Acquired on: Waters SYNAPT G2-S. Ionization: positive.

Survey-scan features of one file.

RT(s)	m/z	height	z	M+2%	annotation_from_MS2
639	691.433	2.8e3	-	-
639	661.421	2.8e3	-	-
639	690.433	2.6e3	-	-
639	700.464	2.5e3	-	-
639	833.028	2.5e3	-	-
639	764.311	2.5e3	-	-
639	769.891	2.4e3	-	-
639	762.307	2.2e3	-	-
639	822.022	2.2e3	-	-
639	784.693	2.1e3	-	-
639	791.915	2.1e3	-	-
639	796.305	2.0e3	-	-
644	747.476	4.3e3	-	-
644	789.498	3.4e3	-	-
644	759.484	3.3e3	-	-
644	837.529	3.3e3	-	-
644	704.451	3.1e3	-	-
644	751.982	2.9e3	-	-
644	736.487	2.5e3	-	-
644	766.690	2.3e3	-	-
644	784.316	2.2e3	-	-
644	766.296	2.1e3	-	-
647	834.599	2.7e4	1	16	PC 40:6, C48H84NO8P [M+H]+
647	785.507	5.2e3	-	-
647	747.492	4.7e3	-	-
647	824.531	4.3e3	-	-
647	811.505	4.2e3	-	-
647	712.456	4.0e3	-	-
647	740.467	3.9e3	-	-
647	821.530	3.9e3	-	-
647	775.496	3.7e3	-	-
647	699.442	3.2e3	-	-
647	729.651	3.1e3	-	-
647	708.457	2.9e3	-	-
647	688.443	2.9e3	-	-
647	707.462	2.9e3	-	-
647	758.674	2.7e3	-	-
647	667.421	2.7e3	-	-
647	721.967	2.5e3	-	-
647	745.968	2.1e3	-	-
647	696.438	2.0e3	-	-
652	823.544	6.0e3	-	-
656	748.485	4.5e3	-	-
656	700.448	3.3e3	-	-
656	784.516	2.4e3	-	-
656	795.315	2.4e3	-	-
661	732.463	4.5e3	-	-
661	690.448	4.1e3	-	-
661	724.454	3.9e3	-	-
661	718.473	3.8e3	-	-
661	836.535	3.7e3	-	-
661	714.457	3.7e3	-	-
661	709.454	3.6e3	-	-
661	741.472	3.4e3	-	-
661	719.466	3.2e3	1	-
661	834.532	3.1e3	-	-
661	769.505	3.0e3	-	-
661	665.416	2.9e3	-	-
661	672.441	2.9e3	-	-
661	739.283	2.8e3	-	-
661	757.686	2.8e3	-	-
661	728.472	2.7e3	-	-
661	777.111	2.6e3	-	-
661	682.437	2.5e3	-	-
661	743.494	2.4e3	-	-
661	752.971	2.4e3	-	-
661	771.512	2.3e3	-	-
661	808.535	2.3e3	-	-
661	730.969	2.3e3	-	-
661	766.984	2.2e3	-	-
661	816.518	2.1e3	-	-
661	736.460	2.1e3	-	-
661	781.099	2.1e3	-	-
661	677.422	2.1e3	-	-
661	774.320	2.1e3	-	-
661	777.486	2.0e3	-	-
664	694.435	4.0e3	-	-
664	760.486	3.8e3	-	-
664	791.508	3.6e3	-	-
664	726.463	2.8e3	-	-
664	770.500	2.7e3	-	-
664	698.449	2.7e3	-	-
664	758.476	2.3e3	-	-
664	773.506	2.2e3	-	-
664	778.300	2.2e3	-	-
668	798.517	4.2e3	-	-
668	751.489	2.9e3	-	-
668	731.276	2.6e3	-	-
668	732.475	2.4e3	-	-
673	312.326	1.3e6	-	-
676	790.509	3.1e3	-	-
676	803.516	2.9e3	-	-
676	777.503	2.8e3	-	-
676	817.527	2.3e3	-	-
676	703.457	2.2e3	-	-
676	717.467	2.2e3	-	-
681	772.497	3.9e3	-	-
681	827.527	3.2e3	-	-
681	743.484	2.8e3	-	-
681	802.507	2.6e3	-	-
681	741.488	2.5e3	-	-
681	712.463	2.2e3	-	-
681	780.904	2.1e3	-	-
681	676.432	2.0e3	-	-
685	781.503	3.5e3	-	-
685	713.456	2.6e3	-	-
685	704.455	2.3e3	-	-
685	839.533	2.1e3	-	-
689	769.494	3.2e3	-	-
689	761.501	2.8e3	-	-
689	821.524	2.4e3	-	-
689	767.496	2.4e3	-	-
689	794.526	2.1e3	-	-
701	804.540	2.3e3	-	-
705	708.510	1.7e5	1	11
705	663.453	1.4e5	1	9
705	685.434	1.2e5	1	10
705	701.408	4.0e4	1	-
705	607.390	3.2e4	1	-
705	495.265	2.6e4	-	-
705	551.327	1.9e4	-	-
705	736.540	9.4e3	-	-
710	764.517	2.0e3	-	-
713	772.585	3.0e3	-	-	C43H82NO8P [M+H]+
718	810.599	3.3e4	1	13	PC 38:4, C46H84NO8P [M+H]+
718	832.581	2.0e4	-	-
718	848.554	1.1e4	1	-
718	836.615	2.8e3	1	-
718	798.510	2.6e3	-	-
718	827.541	2.1e3	-	-
730	762.494	2.2e3	-	-
734	713.525	2.2e3	1	-
738	722.643	1.2e4	-	-
738	694.613	4.9e3	1	-
738	720.627	3.7e3	1	-
738	687.511	2.2e3	-	-
754	689.546	1.2e4	-	-
754	705.520	8.8e3	-	-
759	722.642	1.5e4	1	17
759	780.551	1.2e4	1	-
759	715.541	1.0e4	1	15
759	802.534	7.0e3	-	-
759	712.624	6.9e3	1	-
759	818.506	4.1e3	1	-
759	694.610	3.1e3	-	-
762	779.538	2.6e3	-	-
770	847.534	2.6e3	-	-
770	831.555	2.4e3	-	-
775	819.065	2.5e3	-	-
791	124.088	8.7e3	-	-
791	102.128	3.7e3	-	-
796	103.956	1.4e4	-	-
796	144.983	8.7e3	-	-
796	105.955	6.2e3	-	-
796	146.981	3.8e3	-	-
796	229.141	3.1e3	-	-
796	217.105	2.1e3	-	-
804	808.581	8.1e5	1	21	C44H84NNaO8P+
804	782.566	6.4e5	1	11	C42H82NNaO8P+
804	786.599	4.7e5	1	18	PC 36:2, C44H84NO8P [M+H]+
804	828.550	4.3e5	1	-	C46H80NO8P [M+Na]+
804	760.584	3.5e5	1	12	PC 34:1, C42H82NO8P [M+H]+
804	806.567	3.3e5	1	-	PC 38:6, C46H80NO8P [M+H]+
804	798.539	2.0e5	1	17
804	804.550	1.7e5	1	-
804	825.558	1.2e5	-	-
804	845.527	8.8e4	-	-
804	832.579	6.6e4	1	-
804	756.551	5.3e4	1	-
804	834.595	4.2e4	1	-
804	780.550	3.0e4	1	-
804	734.568	1.8e4	1	-
804	813.681	1.3e4	1	-
804	725.558	1.1e4	-	-
804	819.570	1.0e4	-	-
804	701.557	6.0e3	-	-
804	790.569	5.9e3	-	-
804	809.515	5.3e3	-	-
804	772.588	3.1e3	-	-
808	787.667	9.3e3	-	-
808	184.073	8.2e3	-	-
808	703.572	7.1e3	-	-
812	122.965	1.5e4	-	-
812	335.167	5.6e3	-	-
812	246.863	5.5e3	-	-
812	337.183	5.2e3	-	-
812	137.965	3.8e3	-	-
812	182.962	3.7e3	-	-
812	383.167	3.2e3	-	-
812	109.970	3.0e3	-	-
817	113.964	7.7e4	1	-
817	141.959	1.4e4	-	-
820	241.884	4.4e3	1	-
820	213.889	2.9e3	1	-
825	131.930	7.5e3	-	-
825	133.928	3.4e3	-	-
833	258.887	2.9e3	-	-
837	137.988	2.7e4	1	-
